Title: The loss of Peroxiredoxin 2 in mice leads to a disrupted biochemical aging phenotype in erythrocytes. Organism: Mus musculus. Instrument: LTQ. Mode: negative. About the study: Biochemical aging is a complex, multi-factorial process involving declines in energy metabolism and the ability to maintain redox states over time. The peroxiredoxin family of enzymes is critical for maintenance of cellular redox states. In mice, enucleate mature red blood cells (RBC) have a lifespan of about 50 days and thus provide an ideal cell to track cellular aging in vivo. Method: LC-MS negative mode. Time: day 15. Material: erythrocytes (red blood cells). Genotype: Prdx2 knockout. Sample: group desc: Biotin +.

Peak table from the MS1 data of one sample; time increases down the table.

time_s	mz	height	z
280	302.4	2.2e3	-
280	363.1	2.2e3	-
280	407.9	2.0e3	-
280	450.8	2.0e3	-
280	424.9	1.9e3	-
280	523.2	1.9e3	-
280	449.6	1.6e3	-
280	370.2	1.6e3	-
280	602.1	1.6e3	-
280	347.2	1.6e3	-
280	466.8	1.5e3	-
280	579.5	1.5e3	-
280	779.9	1.4e3	-
280	360.0	1.4e3	-
280	413.1	2.2e3	-
280	448.8	2.0e3	-
280	451.6	2.0e3	-
280	403.0	1.7e3	-
280	388.2	1.6e3	-
280	603.9	1.5e3	-
280	494.7	1.5e3	-
280	557.5	1.4e3	-
281	288.9	1.5e4	-
281	418.3	4.5e3	-
281	415.3	3.6e3	-
281	302.9	2.6e3	-
281	688.7	1.8e3	-
281	539.8	1.7e3	-
281	408.9	1.7e3	-
281	594.0	1.6e3	-
281	476.7	1.6e3	-
281	572.4	1.4e3	-
281	478.4	1.4e3	-
281	450.3	1.3e3	-
281	400.7	4.7e3	-
281	273.0	3.3e3	-
281	541.5	2.5e3	-
281	308.5	2.1e3	-
281	607.7	2.0e3	-
281	508.0	1.9e3	-
